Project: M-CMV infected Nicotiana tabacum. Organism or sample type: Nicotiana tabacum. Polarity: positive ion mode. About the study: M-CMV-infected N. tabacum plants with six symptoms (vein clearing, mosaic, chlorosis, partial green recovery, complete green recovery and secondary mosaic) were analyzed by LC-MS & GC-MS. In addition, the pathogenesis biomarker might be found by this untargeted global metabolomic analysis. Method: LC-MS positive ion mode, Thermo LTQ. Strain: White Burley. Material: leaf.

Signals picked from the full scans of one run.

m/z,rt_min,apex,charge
531.6,4.95,1.6e4,-
372.3,4.96,6.2e4,-
999.7,4.96,4.1e4,-
691.7,4.96,3.6e4,-
370.4,4.96,3.5e4,-
734.7,4.96,2.8e4,-
388.3,4.96,2.7e4,-
555.5,4.96,2.2e4,-
589.2,4.96,2.1e4,-
718.6,4.96,2.0e4,1
724.6,4.96,2.0e4,-
648.0,4.96,1.9e4,-
664.5,4.96,1.8e4,-
449.6,4.96,1.8e4,-
670.7,4.96,1.7e4,-
446.3,4.96,1.6e4,-
390.6,4.97,4.5e4,-
713.6,4.97,3.6e4,-
920.4,4.97,2.9e4,-
734.4,4.97,2.5e4,-
691.2,4.97,2.4e4,-
599.5,4.97,2.0e4,-
709.2,4.97,1.9e4,1
654.5,4.97,1.8e4,-
823.6,4.97,1.4e4,-
509.5,4.97,2.7e4,1
368.4,4.97,2.3e4,-
435.6,4.97,1.8e4,-
647.4,4.97,1.6e4,-
863.9,4.97,1.5e4,-
694.7,4.97,1.5e4,-
588.2,4.98,3.5e4,-
593.5,4.98,3.0e4,1
817.8,4.98,1.6e4,-
716.4,4.98,1.5e4,-
412.7,4.98,1.5e4,-
507.5,4.99,7.6e4,-
569.5,4.99,6.5e4,-
258.4,4.99,4.3e4,-
876.8,4.99,3.0e4,-
564.4,4.99,2.9e4,-
519.8,4.99,2.0e4,-
580.5,4.99,1.8e4,-
469.5,4.99,1.8e4,-
337.5,4.99,1.5e4,-
501.7,4.99,1.5e4,-
502.3,5.00,6.9e4,1
299.5,5.00,3.9e4,-
300.4,5.00,3.7e4,-
784.8,5.00,3.1e4,1
700.4,5.00,2.3e4,1
464.4,5.00,2.3e4,-
819.6,5.00,2.2e4,1
797.6,5.00,2.0e4,-
798.7,5.00,2.0e4,-
871.7,5.00,2.0e4,-
887.8,5.00,1.8e4,-
590.7,5.00,1.6e4,-
545.6,5.00,1.5e4,-
847.5,5.00,1.5e4,-
735.8,5.00,1.5e4,-
482.2,5.00,1.5e4,-
756.3,5.00,1.4e4,-
183.1,5.00,7.0e4,-
418.3,5.00,3.3e4,-
423.4,5.00,3.1e4,-
612.2,5.00,2.7e4,1
983.6,5.00,2.6e4,-
617.5,5.00,2.5e4,1
873.4,5.00,2.3e4,-
544.4,5.00,2.0e4,-
324.3,5.00,2.0e4,-
660.6,5.00,1.9e4,-
796.4,5.00,1.9e4,-
421.4,5.00,1.8e4,-
646.5,5.00,1.8e4,-
673.5,5.00,1.6e4,-
411.5,5.00,1.5e4,-
648.7,5.00,1.4e4,-
606.6,5.00,1.4e4,-
465.3,5.00,1.4e4,-
994.8,5.01,7.7e4,-
484.8,5.01,4.1e4,-
861.1,5.01,3.2e4,1
888.7,5.01,2.7e4,-
485.5,5.01,2.6e4,-
323.3,5.01,2.2e4,-
567.4,5.01,2.2e4,-
336.4,5.01,1.9e4,-
352.5,5.01,1.9e4,-
916.9,5.01,1.8e4,-
795.8,5.01,1.6e4,-
762.6,5.01,1.6e4,-
754.4,5.01,1.5e4,-
864.7,5.01,1.5e4,-
995.2,5.02,7.4e4,-
322.2,5.02,4.7e4,-
793.6,5.02,4.6e4,-
520.3,5.02,3.2e4,-
538.4,5.02,2.4e4,-
714.6,5.02,2.2e4,-
622.0,5.02,2.2e4,-
722.0,5.02,2.1e4,-
742.7,5.02,2.0e4,-
566.4,5.02,2.0e4,-
584.6,5.02,1.9e4,-
642.7,5.02,1.9e4,-
816.9,5.02,1.9e4,-
789.5,5.02,1.9e4,-
653.8,5.02,1.8e4,-
578.6,5.02,1.7e4,-
898.8,5.02,1.6e4,-
809.8,5.02,1.5e4,-
281.3,5.02,1.4e4,-
272.4,5.03,5.5e4,-
974.6,5.03,4.8e4,1
356.2,5.03,3.9e4,-
362.5,5.03,3.4e4,-
599.6,5.03,2.7e4,-
950.9,5.03,2.4e4,-
363.4,5.03,2.2e4,-
721.0,5.03,2.2e4,-
723.8,5.03,2.1e4,-
859.8,5.03,1.9e4,-
271.3,5.03,1.8e4,-
948.9,5.03,1.8e4,-
691.7,5.03,1.7e4,-
565.4,5.03,1.7e4,-
841.9,5.03,1.6e4,-
413.4,5.03,1.5e4,-
291.3,5.03,6.3e4,-
340.4,5.03,5.5e4,-
244.2,5.03,3.5e4,-
826.9,5.03,3.0e4,-
570.6,5.03,2.9e4,-
884.2,5.03,2.9e4,1
588.6,5.03,2.9e4,-
962.5,5.03,2.9e4,-
671.7,5.03,2.4e4,-
342.3,5.03,2.3e4,-
824.5,5.03,2.2e4,-
762.0,5.03,2.1e4,-
785.6,5.03,2.1e4,1
624.4,5.03,2.0e4,-
852.9,5.03,2.0e4,-
838.7,5.03,1.9e4,-
784.6,5.03,1.9e4,-
764.6,5.03,1.8e4,-
582.7,5.03,1.8e4,-
237.2,5.03,1.7e4,-
274.2,5.03,1.7e4,-
532.5,5.03,1.7e4,-
800.8,5.03,1.5e4,-
900.8,5.03,1.5e4,-
579.8,5.03,1.4e4,-
553.6,5.04,7.1e4,-
587.7,5.04,4.6e4,-
759.4,5.04,4.1e4,1
548.2,5.04,4.1e4,1
251.3,5.04,2.8e4,-
970.0,5.04,2.5e4,1
781.8,5.04,2.1e4,-
919.0,5.04,2.1e4,-
743.9,5.04,2.0e4,1
574.5,5.04,1.9e4,-
783.6,5.04,1.8e4,-
850.9,5.04,1.7e4,-
476.5,5.04,1.7e4,-
806.8,5.04,1.7e4,-
832.8,5.04,1.6e4,-
836.6,5.04,1.5e4,1
756.8,5.04,1.5e4,-
551.5,5.05,4.4e4,-
973.6,5.05,2.7e4,-
883.6,5.05,2.4e4,-
477.6,5.05,2.4e4,-
366.4,5.05,2.2e4,-
844.7,5.05,2.1e4,-
891.9,5.05,2.0e4,-
587.3,5.05,2.0e4,-
586.7,5.05,1.9e4,-
971.8,5.05,1.8e4,-
917.9,5.05,1.4e4,-
360.3,5.05,7.7e4,-
846.7,5.05,6.9e4,1
483.3,5.05,6.8e4,1
793.3,5.05,6.5e4,-
929.9,5.05,4.1e4,1
365.4,5.05,3.9e4,-
298.5,5.05,3.7e4,-
361.4,5.05,3.3e4,-
792.7,5.05,2.8e4,-
379.5,5.05,2.6e4,-
878.7,5.05,2.2e4,-
546.6,5.05,2.1e4,-
573.4,5.05,2.1e4,-
585.6,5.05,2.0e4,-
929.1,5.05,1.8e4,-
769.1,5.05,1.8e4,-
803.6,5.05,1.8e4,1
